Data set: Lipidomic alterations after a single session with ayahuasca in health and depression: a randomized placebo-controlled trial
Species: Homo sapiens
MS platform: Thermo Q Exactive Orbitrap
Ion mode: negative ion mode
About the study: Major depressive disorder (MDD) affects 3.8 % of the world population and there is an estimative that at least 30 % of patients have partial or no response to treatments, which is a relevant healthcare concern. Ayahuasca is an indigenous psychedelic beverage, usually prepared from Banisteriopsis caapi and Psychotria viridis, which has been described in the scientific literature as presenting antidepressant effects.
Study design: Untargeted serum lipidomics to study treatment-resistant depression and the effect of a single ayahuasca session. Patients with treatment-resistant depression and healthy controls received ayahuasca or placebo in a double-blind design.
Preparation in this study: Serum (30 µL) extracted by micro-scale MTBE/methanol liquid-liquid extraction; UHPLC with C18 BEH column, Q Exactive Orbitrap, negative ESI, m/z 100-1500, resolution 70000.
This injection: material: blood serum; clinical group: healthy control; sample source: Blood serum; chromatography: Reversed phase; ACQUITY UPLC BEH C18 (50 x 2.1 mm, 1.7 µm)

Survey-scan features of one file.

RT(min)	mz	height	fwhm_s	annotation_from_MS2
10.42	330.8926	7.3e5	38
10.42	370.8687	7.0e5	30
10.42	561.2872	6.3e5	25
10.42	237.9927	4.9e5	45
10.43	154.9473	4.7e6	51
10.43	254.9611	1.7e6	50
10.43	173.9574	8.8e5	45
10.45	966.8545	9.9e5	6
10.45	941.8068	8.5e5	5
10.45	643.3554	5.6e5	26
10.45	766.2877	5.2e5	18
10.46	389.3093	5.9e6	123
10.46	452.2947	2.4e6	38
10.46	444.2624	1.7e6	43
10.46	591.5725	1.0e6	12
10.46	741.2977	9.7e5	15
10.46	210.9317	7.7e5	41
10.46	434.8614	7.3e5	38
10.46	801.2639	7.2e5	9
10.46	687.3090	7.1e5	33
10.46	675.2911	7.0e5	29
10.46	360.9767	6.0e5	33
10.46	155.9469	5.7e5	34
10.47	523.3311	9.3e6	31
10.47	591.3182	2.7e6	25
10.47	286.9120	1.2e6	40
10.47	868.6075	1.1e6	26
10.47	615.2705	9.4e5	18
10.47	748.3319	9.2e5	23
10.47	597.3497	8.6e5	17
10.47	521.2372	5.5e5	29
10.47	311.9018	5.4e5	33
10.47	535.3859	5.3e5	18
10.48	660.3460	1.0e6	11
10.48	414.8868	9.6e5	44
10.48	232.9789	8.0e5	45
10.48	765.2870	7.0e5	26
10.48	394.9799	5.8e5	48
10.48	375.8944	5.0e5	32
10.49	519.2402	1.3e6	31
10.49	412.8954	8.7e5	41
10.49	434.9320	8.7e5	48
10.49	381.3738	7.9e5	14
10.50	254.9487	1.8e6	43
10.50	284.9905	1.3e6	45
10.50	400.9986	8.8e5	52
10.50	543.2298	6.1e5	22
10.52	537.3469	1.2e8	31
10.52	441.2630	1.7e7	47
10.52	540.3214	1.6e7	31
10.52	513.3023	1.2e7	22
10.52	451.2918	8.0e6	42
10.52	202.9874	5.0e6	57
10.52	477.3255	4.0e6	29
10.52	524.3332	3.5e6	31
10.52	314.9278	2.2e6	49
10.52	657.3712	1.8e6	19
10.52	374.8944	1.6e6	41
10.52	525.3299	1.4e6	18
10.52	633.3268	9.0e5	10
10.52	174.9546	7.2e5	40
10.52	390.9139	6.2e5	41
10.52	143.0211	6.2e5	43
10.52	544.2865	5.6e5	28
10.53	124.9914	3.4e6	29
10.53	141.0113	4.9e5	14
10.54	406.2889	8.4e5	45
10.54	465.3419	5.7e5	14
10.54	490.8730	5.3e5	38
10.54	453.2892	5.3e5	50
10.54	663.6293	4.7e5	8
10.55	592.3205	1.1e6	20
10.55	234.9214	7.7e5	36
10.55	288.9091	6.4e5	36
10.55	228.0402	5.5e5	136
10.55	603.2513	5.0e5	26
10.56	543.2846	1.3e6	41
10.58	127.0013	2.9e6	48
10.59	869.6105	5.1e5	29
10.60	519.2790	2.4e6	59
10.60	366.9934	9.5e5	44
10.60	516.9352	5.1e5	46
10.61	118.9695	8.0e5	86
10.61	137.0275	7.1e5	24
10.62	451.4520	6.6e5	13
10.63	236.9922	2.8e6	56
10.63	691.3391	1.6e6	24
10.63	747.3307	1.4e6	25
10.63	520.2819	7.0e5	52
10.63	547.3128	6.5e5	35
10.63	611.3655	6.1e5	25
10.65	665.3170	2.1e6	20
10.65	741.3353	1.2e6	14
10.65	218.9992	7.0e5	59
10.65	239.0596	6.6e5	66
10.65	749.3299	5.8e5	17
10.65	674.3494	5.4e5	19
10.66	142.0202	3.0e6	112
10.66	336.9643	5.3e5	46
10.67	605.4798	2.5e6	6
10.67	274.9717	1.4e6	51
10.67	581.4342	6.6e5	4
10.67	238.9895	4.8e5	36
10.67	478.9338	4.7e5	48
10.68	690.3380	3.3e6	22
10.68	673.3482	8.3e5	28
10.68	318.9954	7.8e5	44
10.68	509.3551	6.5e5	23
10.68	711.3042	5.1e5	19
10.69	687.3638	9.0e6	23
10.69	663.3195	3.3e6	23
10.69	627.3423	3.3e6	21
10.69	565.3780	2.3e6	32
10.69	666.3182	9.6e5	11
10.69	692.3377	9.2e5	21
10.69	141.0226	5.5e5	88
10.70	352.9291	2.5e6	53
10.70	418.9131	7.9e5	45
10.70	465.4675	7.4e5	14
10.70	250.9815	6.1e5	41
10.70	392.9054	4.8e5	45
10.72	633.6191	1.2e6	12
10.72	723.2862	7.0e5	12
10.73	566.3804	1.0e6	28
10.73	352.9486	5.7e5	41
10.73	476.9843	5.2e5	51
10.74	396.9308	1.3e6	43
10.74	395.3894	8.9e5	9
10.74	216.9943	5.2e5	91
10.75	299.0061	1.3e7	129
10.75	381.0092	5.4e6	120
10.75	374.9921	4.5e6	111
10.75	456.9954	2.1e6	105
10.75	217.0391	1.1e6	77
10.75	270.9260	1.0e6	49
10.75	137.0275	9.5e5	16
10.75	651.5207	6.3e5	4
10.75	276.9430	5.1e5	18
10.75	141.0110	4.7e5	8
10.76	336.9097	7.8e5	44
10.76	677.5360	7.3e5	5
10.76	356.9749	4.9e5	51
10.76	875.3019	4.8e5	14
10.78	837.3262	5.6e5	22
10.79	215.0050	2.4e6	66
10.79	463.0124	1.9e6	105
10.79	538.9985	7.4e5	105
10.80	305.0232	2.8e6	103
10.80	545.0153	6.5e5	93
10.80	358.9460	6.0e5	41
10.81	379.2523	7.7e5	55
10.84	409.4051	5.8e5	19
10.85	574.9653	5.3e5	38
10.85	141.0215	4.7e5	53
10.86	299.0808	1.9e6	115
10.86	627.5204	5.5e5	4
10.87	223.0200	3.4e6	103
10.87	493.4989	7.9e5	11
10.87	653.5364	6.4e5	4
10.87	217.0140	5.9e5	61
10.88	387.0261	1.2e6	93
10.89	675.6658	1.1e6	10
10.89	818.5919	6.7e5	38
10.91	679.5520	7.0e5	6
10.92	416.9758	4.7e5	46
10.93	609.3862	8.8e5	21
10.94	507.5143	8.5e5	12
11.00	651.6048	1.3e6	6
11.00	655.5522	6.5e5	6
11.00	949.8553	5.5e5	7
11.00	654.5794	5.3e5	6
11.00	627.5596	4.9e5	6
11.01	437.4364	4.8e5	19
11.03	717.7133	9.0e5	11
11.03	423.4210	7.3e5	8
11.03	683.5945	6.9e5	9
11.04	137.0275	9.0e5	83
11.04	351.2209	4.9e5	53
11.07	718.7162	4.7e5	10
11.09	535.5457	9.1e5	9
11.12	389.2734	1.5e6	6
11.12	1040.5311	6.4e5	10
11.13	549.5614	8.5e5	9
11.13	749.5527	5.0e5	6
11.15	935.5941	1.0e6	13
11.15	773.5983	7.9e5	6
11.15	833.5450	6.5e5	11
11.15	913.5569	5.6e5	16
11.16	854.5928	7.6e6	14
11.16	830.5487	3.4e6	13
11.16	793.5666	1.7e6	14
11.16	907.5624	1.2e6	14
11.16	1041.5297	6.4e5	11
11.16	981.5612	6.0e5	11
11.17	856.5614	3.1e6	16
11.17	759.7599	7.6e5	9
11.18	1039.5285	7.6e5	9
11.19	853.5905	1.1e7	15
11.19	829.5466	5.2e6	16
11.19	831.5453	3.0e6	14
11.19	795.5686	5.5e5	15
11.20	763.6002	6.4e5	17
11.22	577.5926	8.3e5	7
11.22	979.5604	6.0e5	12
11.23	198.0522	7.6e5	84
11.23	701.5945	5.2e5	16
11.25	591.6085	8.4e5	9
11.26	197.0486	1.2e7	142
11.26	865.6067	1.1e6	16
11.26	895.6379	8.7e5	14
11.26	801.8072	6.0e5	9
11.28	775.6131	6.5e7	19
11.28	753.5679	4.8e6	17
11.28	780.5904	3.7e6	19
11.28	926.6322	3.2e6	18
11.28	761.5977	1.9e6	24
11.28	928.5997	1.5e6	16
11.28	985.5975	9.5e5	14
11.28	716.5879	8.6e5	16
11.28	858.6179	5.5e5	14
11.28	799.5534	4.8e5	24
11.30	198.0480	6.2e5	95
11.31	762.5997	1.3e6	21
11.31	619.6398	6.1e5	9
11.32	901.5858	1.8e6	17
11.32	115.0764	1.2e6	280
11.34	778.5875	1.5e7	21
11.34	925.6303	4.8e6	17
11.34	754.5694	2.5e6	14
11.34	927.6323	1.9e6	16
11.34	829.5848	1.7e6	18
11.34	715.5856	1.5e6	18
11.34	806.6184	5.7e5	20
11.35	751.5688	1.0e7	18
11.35	857.6157	9.2e5	11
11.35	841.5895	6.0e5	14
11.36	803.6445	1.6e6	18
11.36	633.6555	6.6e5	9
11.36	849.6316	6.2e5	13
11.36	979.6039	5.3e5	13
11.41	661.6866	6.1e5	9
11.46	124.9913	8.3e6	11
11.46	675.7022	6.7e5	8
11.47	421.2994	1.0e6	105
11.49	199.0455	4.7e5	111
11.53	337.2360	1.6e6	118
11.55	379.1550	7.3e5	86
11.66	124.9914	8.9e6	12
11.68	393.2678	7.8e5	100
11.71	375.2026	5.4e5	91
11.72	401.2181	6.7e5	60
11.72	371.1712	4.7e5	69
11.79	269.2123	8.2e5	93	C16H29O3-
11.79	357.1919	6.4e5	104
11.80	421.2027	7.1e5	107
11.80	327.2540	6.7e5	98
11.80	465.4310	5.3e5	89
11.82	213.1496	1.8e6	104
11.82	305.1606	5.0e5	59
11.83	683.5947	9.1e5	90
11.83	299.1496	7.6e5	92
11.83	227.1653	5.5e5	88
11.83	333.1555	5.3e5	90
11.83	445.2439	4.7e5	79
11.84	315.1450	7.7e5	85
11.84	387.2026	6.0e5	102
11.84	315.1810	4.8e5	77
11.86	281.2486	1.0e6	91
11.88	155.0713	6.9e5	106
11.88	253.2173	5.4e5	80
11.89	269.2487	1.7e6	111
11.89	373.1868	7.5e5	103
11.89	283.1916	6.4e5	107
11.90	325.3112	4.8e5	83
11.91	299.2591	3.1e6	122
11.91	381.3374	8.8e5	80
11.91	359.1713	7.7e5	83
11.91	329.1606	7.5e5	101
11.91	271.2281	6.5e5	88
11.91	226.1449	5.4e5	100
11.92	365.2671	1.7e6	140
11.92	271.1188	7.2e5	110
11.92	343.1762	5.3e5	69
11.94	293.1758	1.7e6	110
11.94	259.1551	6.3e5	100
11.94	389.1820	5.7e5	85
11.95	312.1721	2.6e6	118
11.95	199.1703	2.0e6	132	C12H23O2-
11.95	297.2799	6.9e5	92
11.95	217.1080	6.4e5	113
11.95	299.1863	5.4e5	95
11.96	227.2016	3.0e6	111	C14H27O2-
11.97	284.2676	3.7e6	117
11.97	431.2286	6.0e5	72
11.99	199.0976	7.3e5	102
12.00	124.9914	9.1e6	9
12.02	273.1345	9.1e5	120
12.02	317.1604	8.4e5	96
12.02	143.0712	7.9e5	126
12.02	285.2072	5.9e5	104
12.02	415.2338	5.9e5	96
12.02	317.1968	5.1e5	84
12.03	185.0819	6.7e5	107
12.03	257.1032	6.1e5	114
12.03	113.0609	4.8e5	95
12.05	124.9914	1.0e7	5
12.05	256.2364	2.7e6	112
12.05	241.2173	2.6e6	138	C15H29O2-
12.05	540.3213	1.3e6	3
12.05	776.6149	1.2e6	3
12.05	225.1135	6.1e5	56
12.05	228.2049	5.6e5	86
12.05	403.1971	5.3e5	85
12.06	297.2434	2.1e6	102
12.06	327.1803	8.6e5	107
12.06	423.3844	7.8e5	83
12.06	257.1395	7.1e5	108
12.06	259.1187	5.9e5	112
12.06	275.1501	5.5e5	80
12.07	417.2123	1.0e6	106
12.09	331.1399	6.7e5	108
12.11	255.2330	1.6e7	121
12.11	213.1860	1.2e6	101
12.11	407.1867	1.2e6	128
12.11	331.1762	5.8e5	72
12.12	283.2642	2.0e7	118
12.12	659.5502	1.1e6	93
12.12	687.5717	6.4e5	4
12.12	243.1601	6.0e5	89
12.12	341.1959	5.5e5	100
12.13	339.2902	1.1e6	79
12.13	405.2677	5.9e5	80
12.13	413.2207	5.0e5	104
12.14	311.2955	5.7e5	73
12.14	289.1293	5.0e5	115
12.15	241.1082	9.6e5	103
12.15	381.2623	4.7e5	102
12.17	185.1546	9.2e5	119
12.17	300.2625	6.7e5	89
12.17	201.0768	4.9e5	108
12.18	241.1445	6.4e5	83
12.18	242.2207	5.9e5	90
12.20	201.1132	8.7e5	101
12.23	215.0925	1.0e6	113
12.23	339.3266	5.0e5	87
12.25	345.1555	5.4e5	92
12.26	243.1237	7.7e5	102
12.28	313.1649	1.1e6	108
12.29	326.1876	2.8e6	111
12.29	369.3009	7.1e5	88
12.29	242.1762	5.3e5	111
12.29	375.1663	4.9e5	88
12.30	361.1870	4.9e5	81
12.31	265.1480	2.4e6	103
12.32	112.9856	4.8e6	172	C2F3O2-
12.32	540.3214	1.6e6	3
12.32	775.6132	1.5e6	3
12.32	686.5690	1.2e6	3
12.32	209.9688	5.2e5	49
12.32	670.5738	5.1e5	3
12.34	227.1289	5.0e5	90
12.35	185.1183	5.8e5	94
12.42	325.1842	1.5e7	119	C18H29O3S-
12.42	297.1530	5.8e6	114
12.42	301.1656	5.0e5	82
12.44	311.1687	1.4e7	119	C17H27O3S-
12.46	339.1998	7.8e6	121
12.51	186.1135	5.4e5	102
12.54	207.0121	2.0e6	118
12.57	365.1372	5.0e5	77
12.58	185.0277	1.8e6	112	C8H9O3S-
12.60	144.0454	6.3e5	123
12.64	124.9914	1.1e7	62
12.64	139.0070	1.5e6	112	C3H7O4S-
12.64	393.1711	1.2e6	130
12.68	279.0392	9.6e5	153
12.77	248.0800	6.0e5	29
12.84	126.9872	5.9e5	101
12.87	497.1673	4.9e5	79
12.88	409.1635	4.9e5	74
12.89	260.9462	5.4e5	12
12.90	204.0000	6.7e5	32
12.93	129.0193	6.8e5	43
12.95	184.9272	6.7e5	14
12.95	353.1373	4.8e5	46
12.96	209.9490	1.6e7	15
12.96	211.9466	2.2e6	14
12.99	182.9300	1.4e6	15
12.99	510.3285	5.6e5	41
13.00	210.9499	1.7e6	14
13.00	225.9266	9.7e5	22
13.02	198.9076	7.1e5	17
13.02	273.0982	6.5e5	14
13.02	171.8886	5.4e5	18
13.05	239.0961	1.1e6	72
13.05	195.9331	1.0e6	35
13.07	188.0353	6.0e5	16
13.07	116.9286	5.7e5	31
13.07	170.9112	5.0e5	31
13.08	137.0274	6.7e5	7
